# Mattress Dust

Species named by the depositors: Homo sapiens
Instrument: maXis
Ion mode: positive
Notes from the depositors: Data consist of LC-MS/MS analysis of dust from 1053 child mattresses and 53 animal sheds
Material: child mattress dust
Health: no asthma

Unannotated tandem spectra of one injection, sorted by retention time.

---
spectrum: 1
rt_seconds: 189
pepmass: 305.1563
mzs: [184.016,193.073,194.081,195.091,226.073,275.044,276.049,294.016,303.025,305.155]
intensities: [46,98,183,81,46,202,49,48,74,999]

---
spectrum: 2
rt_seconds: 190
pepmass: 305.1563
mzs: [193.075,194.085,195.087,226.070,249.031,275.048,276.049,303.024,305.156]
intensities: [35,98,39,55,32,137,50,66,999]

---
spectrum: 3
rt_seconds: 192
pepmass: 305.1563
mzs: [193.074,194.083,195.090,211.085,226.071,275.046,303.024,305.156]
intensities: [39,76,64,57,54,119,56,999]

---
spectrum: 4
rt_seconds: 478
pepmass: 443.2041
mzs: [142.939,363.246,370.692,419.170,443.202]
intensities: [269,61,45,77,999]

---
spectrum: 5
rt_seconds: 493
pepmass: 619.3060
mzs: [499.358,617.358,619.307]
intensities: [50,23,999]

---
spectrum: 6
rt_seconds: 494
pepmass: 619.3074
mzs: [499.364,500.357,539.348,619.308]
intensities: [71,29,36,999]

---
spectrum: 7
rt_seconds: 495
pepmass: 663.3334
mzs: [371.165,543.383,544.391,663.334]
intensities: [28,52,26,999]

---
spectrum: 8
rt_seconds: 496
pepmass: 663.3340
mzs: [543.386,563.402,663.335]
intensities: [69,44,999]

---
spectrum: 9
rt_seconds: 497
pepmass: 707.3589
mzs: [605.414,606.417,607.433,707.360]
intensities: [67,50,50,999]

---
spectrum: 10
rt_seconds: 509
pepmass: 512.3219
mzs: [144.078,166.089,177.114,385.165,509.310,509.810,512.322]
intensities: [126,66,65,51,53,121,999]

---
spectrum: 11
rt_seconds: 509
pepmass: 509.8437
mzs: [133.087,144.077,177.110,221.136,289.159,333.182,375.189,419.228,507.325,508.332]
intensities: [120,101,151,160,156,180,100,99,999,514]

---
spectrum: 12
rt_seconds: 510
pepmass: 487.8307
mzs: [133.087,177.112,233.059,289.162,333.189,377.211,463.255]
intensities: [492,999,405,412,433,387,320]

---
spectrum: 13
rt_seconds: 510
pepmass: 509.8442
mzs: [144.075,166.083,177.116,333.190,507.328,508.329]
intensities: [54,61,49,57,999,553]

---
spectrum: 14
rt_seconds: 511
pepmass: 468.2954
mzs: [133.084,177.114,289.157,333.185,334.187,385.173,419.229,465.286,468.295]
intensities: [116,54,97,137,50,47,81,83,999]

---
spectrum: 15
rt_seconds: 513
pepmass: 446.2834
mzs: [375.205,446.282]
intensities: [121,999]

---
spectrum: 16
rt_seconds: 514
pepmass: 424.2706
mzs: [324.324,385.177,421.754,424.267]
intensities: [999,288,113,802]

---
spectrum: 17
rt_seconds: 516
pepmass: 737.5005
mzs: [133.088,737.500]
intensities: [19,999]

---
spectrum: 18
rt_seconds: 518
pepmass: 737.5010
mzs: [133.086,737.499]
intensities: [21,999]

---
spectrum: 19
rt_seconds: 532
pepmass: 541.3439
mzs: [133.088,177.110,333.191,538.340,541.342]
intensities: [92,47,102,74,999]

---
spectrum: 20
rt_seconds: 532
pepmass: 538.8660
mzs: [102.068,131.071,133.087,144.076,166.091,177.110,188.104,340.324,377.213,525.285]
intensities: [561,517,999,846,530,543,902,478,561,727]

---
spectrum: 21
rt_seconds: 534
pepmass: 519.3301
mzs: [133.086,144.078,162.990,166.089,177.110,180.996,287.146,331.176,333.182,359.206,375.215,377.211,443.291,516.320,516.812,517.368,519.329]
intensities: [106,54,78,83,84,43,55,42,81,125,55,76,44,78,53,697,999]

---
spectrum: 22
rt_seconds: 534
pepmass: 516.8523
mzs: [131.073,133.085,144.077,166.091,177.112,289.158,333.187,377.216,419.228]
intensities: [280,999,347,494,655,590,502,500,371]

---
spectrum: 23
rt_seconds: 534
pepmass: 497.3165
mzs: [133.089,166.091,177.111,221.138,289.160,333.187,377.214,413.294,427.209,435.218,481.268,494.311,494.817,497.316]
intensities: [46,35,100,35,59,39,40,45,53,45,37,59,33,999]

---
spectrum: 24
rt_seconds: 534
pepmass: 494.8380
mzs: [133.086,144.075,166.086,177.111,221.136,333.188,377.214,427.211]
intensities: [999,462,212,628,238,327,386,416]

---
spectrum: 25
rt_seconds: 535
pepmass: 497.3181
mzs: [133.085,144.074,166.092,177.110,333.186,375.209,377.214,421.233,427.209,457.313,481.257,494.303,497.318]
intensities: [94,103,67,62,43,42,44,34,37,32,47,39,999]

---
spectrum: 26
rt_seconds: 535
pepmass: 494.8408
mzs: [133.087,144.075,177.113,289.164,333.190,377.211,427.206,481.266]
intensities: [999,687,546,319,409,327,468,252]

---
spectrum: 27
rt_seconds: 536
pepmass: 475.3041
mzs: [144.074,177.108,282.284,333.186,419.229,472.304,473.343,475.303]
intensities: [79,93,55,39,49,42,723,999]

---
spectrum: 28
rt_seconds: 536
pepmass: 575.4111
mzs: [427.220,575.412]
intensities: [49,999]

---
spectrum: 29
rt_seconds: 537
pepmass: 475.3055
mzs: [133.086,134.089,144.076,166.089,177.112,221.139,282.278,283.280,287.138,289.164,333.184,375.217,391.192,419.226,472.788,473.344,475.304]
intensities: [52,42,50,63,98,49,49,42,62,51,73,44,41,42,81,469,999]

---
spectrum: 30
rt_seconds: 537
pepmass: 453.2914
mzs: [133.086,144.079,177.112,333.186,437.241,450.285,450.788,453.293]
intensities: [58,47,59,86,62,39,76,999]

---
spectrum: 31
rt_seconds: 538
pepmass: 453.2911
mzs: [133.086,177.111,289.159,453.289]
intensities: [69,79,84,999]

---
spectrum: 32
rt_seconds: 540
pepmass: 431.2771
mzs: [311.292,312.295,313.296,429.315,431.278]
intensities: [999,270,28,91,77]

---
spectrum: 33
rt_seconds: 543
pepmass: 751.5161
mzs: [133.086,751.517]
intensities: [21,999]

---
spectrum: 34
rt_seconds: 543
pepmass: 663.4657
mzs: [133.086,663.465]
intensities: [15,999]

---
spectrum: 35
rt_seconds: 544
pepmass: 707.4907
mzs: [707.490]
intensities: [999]

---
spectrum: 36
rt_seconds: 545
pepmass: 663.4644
mzs: [663.465]
intensities: [999]

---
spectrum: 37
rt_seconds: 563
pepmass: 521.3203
mzs: [146.985,185.114,186.118,191.005,247.070,265.080,266.080,291.089,321.142,322.148,409.194,410.194,521.318]
intensities: [45,383,86,100,147,532,51,47,104,39,999,207,432]

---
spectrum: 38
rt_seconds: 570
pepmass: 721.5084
mzs: [721.507]
intensities: [999]

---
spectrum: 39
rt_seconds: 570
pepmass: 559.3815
mzs: [557.364,559.382]
intensities: [72,999]

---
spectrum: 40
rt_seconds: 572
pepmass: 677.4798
mzs: [677.479]
intensities: [999]

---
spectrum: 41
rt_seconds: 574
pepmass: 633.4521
mzs: [633.453]
intensities: [999]

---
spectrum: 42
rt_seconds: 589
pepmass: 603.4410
mzs: [603.442]
intensities: [999]

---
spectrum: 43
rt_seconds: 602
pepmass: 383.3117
mzs: [115.086,338.376,350.375,368.386,383.312]
intensities: [50,172,134,355,999]

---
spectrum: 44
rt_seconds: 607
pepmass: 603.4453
mzs: [603.445]
intensities: [999]

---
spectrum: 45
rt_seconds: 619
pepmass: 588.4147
mzs: [587.308,587.412,588.319,588.415]
intensities: [108,999,31,330]

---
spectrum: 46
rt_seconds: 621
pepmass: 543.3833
mzs: [483.361,543.384]
intensities: [28,999]

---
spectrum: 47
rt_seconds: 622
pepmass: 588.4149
mzs: [587.336,587.411,588.414]
intensities: [44,999,310]

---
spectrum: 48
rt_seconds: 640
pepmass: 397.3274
mzs: [175.015,176.017,382.402,397.326]
intensities: [193,31,53,999]

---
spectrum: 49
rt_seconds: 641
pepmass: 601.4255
mzs: [599.448,601.427]
intensities: [51,999]

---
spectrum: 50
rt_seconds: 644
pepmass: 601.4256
mzs: [135.047,601.428]
intensities: [42,999]

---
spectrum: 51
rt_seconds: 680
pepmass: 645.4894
mzs: [643.477,645.490]
intensities: [40,999]
